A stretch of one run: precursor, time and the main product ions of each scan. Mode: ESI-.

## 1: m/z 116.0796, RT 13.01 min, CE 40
73.0294=0.07
99.9257=1.00
116.0797=0.19

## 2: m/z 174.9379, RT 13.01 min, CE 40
78.9590=0.42
156.9460=1.00

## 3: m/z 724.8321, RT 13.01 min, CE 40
78.9591=0.11
124.8795=0.04
156.9461=0.72
174.9566=1.00
201.0214=0.05
231.0578=0.11
285.2384=0.04
336.8700=0.08
350.9189=0.10
354.8813=0.05
372.8990=0.34

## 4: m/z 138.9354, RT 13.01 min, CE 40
59.9200=0.08
62.9639=0.37
78.9588=0.28
109.0249=0.94
110.9404=0.11
111.0078=0.11
138.9356=1.00

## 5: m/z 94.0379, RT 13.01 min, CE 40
55.9669=0.01
57.0404=0.01
66.0348=0.12
75.9900=0.03
76.9700=0.32
78.9590=0.21
94.0378=1.00

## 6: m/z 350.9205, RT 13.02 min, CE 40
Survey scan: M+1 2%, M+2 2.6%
78.9590=0.20
156.9460=0.78
174.9567=1.00

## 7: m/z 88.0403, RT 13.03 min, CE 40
78.9590=1.00
80.9633=0.85
88.0403=0.52

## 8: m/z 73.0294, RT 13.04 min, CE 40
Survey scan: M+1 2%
72.9927=0.02
73.0294=1.00

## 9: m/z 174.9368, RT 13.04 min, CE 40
78.9590=0.40
156.9460=1.00

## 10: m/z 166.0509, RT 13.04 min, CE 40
68.9957=0.21
78.9590=0.03
79.9573=0.52
80.9649=0.03
121.0291=0.01
122.0326=0.01
136.0530=0.05
150.0093=0.06
151.0271=0.01
156.9460=0.04
166.0538=1.00

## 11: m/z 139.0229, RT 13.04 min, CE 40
62.9638=0.18
72.8957=0.03
78.9592=0.15
94.9811=0.03
109.0250=0.36
111.0087=0.05
128.0116=0.03
139.0233=1.00

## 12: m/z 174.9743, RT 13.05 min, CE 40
78.9590=0.43
156.9461=1.00

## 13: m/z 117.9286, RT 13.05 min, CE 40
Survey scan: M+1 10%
56.2472=0.01
98.3896=0.01
100.9258=0.23
117.9286=1.00

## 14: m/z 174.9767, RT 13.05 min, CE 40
78.9590=0.43
156.9460=1.00

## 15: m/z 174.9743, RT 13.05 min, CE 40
78.9590=0.43
156.9460=1.00

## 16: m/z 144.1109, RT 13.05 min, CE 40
94.0840=0.08
99.9255=0.47
101.0604=0.12
144.1112=1.00

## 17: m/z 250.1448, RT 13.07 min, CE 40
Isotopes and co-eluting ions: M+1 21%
78.9589=0.11
93.0345=0.02
94.0381=0.02
137.0241=0.01
153.0062=0.02
178.0506=0.10
179.0589=0.05
216.8503=0.05
218.1198=0.03
231.8749=0.09
235.1211=0.02
244.8548=0.01
250.1450=1.00

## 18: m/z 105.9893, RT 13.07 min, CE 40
59.9963=1.00
69.9727=0.04
78.9590=0.48
105.9893=0.13

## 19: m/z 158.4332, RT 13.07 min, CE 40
78.9590=1.00
79.9632=0.03
80.9632=0.35

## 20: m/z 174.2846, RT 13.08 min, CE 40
78.9589=0.43
156.9458=1.00

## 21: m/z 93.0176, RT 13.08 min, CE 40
65.0395=0.23
73.0115=0.45
74.9907=1.00
76.9876=0.60

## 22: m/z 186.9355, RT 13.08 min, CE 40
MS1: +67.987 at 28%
78.9588=1.00
125.0971=0.96
147.1847=0.27
177.9299=0.83

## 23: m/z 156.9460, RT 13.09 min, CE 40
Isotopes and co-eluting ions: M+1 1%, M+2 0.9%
78.9590=1.00
156.9460=0.95

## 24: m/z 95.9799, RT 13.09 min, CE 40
77.9695=1.00
78.9590=0.73
95.9800=0.41

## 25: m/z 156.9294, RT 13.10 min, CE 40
78.9590=1.00

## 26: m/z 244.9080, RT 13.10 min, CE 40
52.1334=0.02
54.7709=0.02
63.6131=0.02
65.1980=0.02
78.9588=0.03
118.4265=0.03
244.9079=1.00

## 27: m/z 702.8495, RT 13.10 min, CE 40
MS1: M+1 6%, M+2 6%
78.9589=0.09
156.9459=0.64
174.9566=1.00
350.9204=0.40

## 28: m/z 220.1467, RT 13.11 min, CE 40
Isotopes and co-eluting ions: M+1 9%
55.0363=0.01
55.0387=0.01
55.0442=0.01
78.9588=0.01
148.0528=0.06
161.1228=0.01
205.1234=0.27
220.1469=1.00

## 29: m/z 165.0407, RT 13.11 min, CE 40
74.9906=0.08
78.9588=0.02
79.9571=0.08
91.0220=0.04
93.0015=0.04
93.0346=0.03
121.0294=0.37
149.0094=1.00
156.9460=0.03
165.0410=0.18

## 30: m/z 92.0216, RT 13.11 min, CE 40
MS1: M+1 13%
59.9670=0.07
60.9666=0.06
74.9907=0.28
75.9901=1.00
75.9943=0.15
92.0215=0.13

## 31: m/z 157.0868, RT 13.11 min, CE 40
78.9590=1.00

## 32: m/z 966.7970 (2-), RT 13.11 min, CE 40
156.9460=0.48
174.9566=1.00
350.9205=0.46
526.8847=0.29
702.8499=0.07

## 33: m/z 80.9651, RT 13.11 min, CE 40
62.9638=0.08
78.9590=1.00
80.9652=0.74

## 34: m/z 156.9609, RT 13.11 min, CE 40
78.9589=1.00

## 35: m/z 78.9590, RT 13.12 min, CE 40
78.9185=0.01
78.9590=1.00

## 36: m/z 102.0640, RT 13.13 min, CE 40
53.0317=0.06
73.0294=0.39
88.9935=0.07
102.0640=1.00

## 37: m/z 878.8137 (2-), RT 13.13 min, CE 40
156.9460=0.47
174.9566=1.00
350.9205=0.56
526.8845=0.23

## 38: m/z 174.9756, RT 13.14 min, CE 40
78.9589=0.45
156.9460=1.00

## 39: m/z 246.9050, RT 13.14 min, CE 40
78.9589=0.07
97.0436=0.02
171.7977=0.03
246.9057=1.00

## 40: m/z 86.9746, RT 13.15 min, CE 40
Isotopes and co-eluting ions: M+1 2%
78.9590=1.00

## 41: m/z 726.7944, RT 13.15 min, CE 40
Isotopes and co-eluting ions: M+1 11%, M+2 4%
78.9590=0.09
156.9463=0.10
276.8893=0.08
278.8686=0.21
338.8577=0.06
356.8565=0.41
374.8671=1.00
550.8318=0.24

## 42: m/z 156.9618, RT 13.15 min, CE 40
78.9590=1.00

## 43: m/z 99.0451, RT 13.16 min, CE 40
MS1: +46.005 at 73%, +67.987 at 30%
57.0343=1.00
76.9006=0.12
99.0451=0.90

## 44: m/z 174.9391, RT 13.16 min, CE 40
78.9590=0.41
156.9461=1.00

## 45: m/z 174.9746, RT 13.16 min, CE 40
78.9590=0.42
156.9460=1.00

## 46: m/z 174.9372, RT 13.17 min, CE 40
78.9590=0.42
156.9460=1.00

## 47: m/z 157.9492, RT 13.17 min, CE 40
78.9590=1.00
79.9632=0.08
80.9634=0.05
157.9495=0.79

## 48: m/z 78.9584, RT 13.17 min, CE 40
78.9590=1.00

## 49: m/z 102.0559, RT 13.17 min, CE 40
67.0824=0.10
67.8944=0.11
73.0292=0.46
76.8760=0.10
102.0557=1.00

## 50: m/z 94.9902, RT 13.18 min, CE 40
76.9700=1.00
78.9590=0.74
94.9903=0.55

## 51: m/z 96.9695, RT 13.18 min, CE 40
78.9590=1.00
96.9696=0.16

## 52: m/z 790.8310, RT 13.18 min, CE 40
66.9813=0.05
78.9591=0.12
156.9460=0.63
174.9565=1.00
257.1416=0.06
267.1475=0.05
304.2746=0.07
350.9199=0.33
466.4984=0.06

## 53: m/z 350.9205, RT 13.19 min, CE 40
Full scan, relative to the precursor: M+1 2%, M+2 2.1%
78.9589=0.21
156.9460=0.72
174.9565=1.00

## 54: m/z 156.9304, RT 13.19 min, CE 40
78.9590=1.00

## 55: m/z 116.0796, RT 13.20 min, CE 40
72.0534=0.02
73.0292=0.05
99.9257=1.00
116.0796=0.20

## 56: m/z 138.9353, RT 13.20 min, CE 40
62.9640=0.56
78.9588=0.37
94.9815=0.09
109.0249=0.92
110.9681=0.08
111.0089=0.17
122.8957=0.08
138.9355=1.00

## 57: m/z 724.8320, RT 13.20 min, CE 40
78.9588=0.10
118.9159=0.04
156.9462=0.66
174.9565=1.00
210.0423=0.03
307.8284=0.04
336.8713=0.07
350.9213=0.09
372.8983=0.29
520.0403=0.04

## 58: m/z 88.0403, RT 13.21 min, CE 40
78.9590=1.00
80.9632=0.90
88.0404=0.65

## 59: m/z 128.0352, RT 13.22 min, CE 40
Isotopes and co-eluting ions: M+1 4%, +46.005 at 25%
81.6043=0.01
82.0297=0.02
117.7652=0.01
128.0352=1.00

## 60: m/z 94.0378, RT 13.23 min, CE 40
66.0348=0.11
74.0111=0.03
74.8916=0.01
75.9901=0.03
76.9700=0.53
78.9590=0.31
94.0379=1.00

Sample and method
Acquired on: Thermo Q Exactive HF-X Orbitrap
Study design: Untargeted metabolomics of mouse cortex and hippocampus compares normal daily sleep, rebound sleep after gentle sleep deprivation, and sickness sleep after LPS injection. All samples were collected at the same time of day to remove circadian effects.
Method: data-dependent MS/MS, negative mode
Run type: pooled QC
Sample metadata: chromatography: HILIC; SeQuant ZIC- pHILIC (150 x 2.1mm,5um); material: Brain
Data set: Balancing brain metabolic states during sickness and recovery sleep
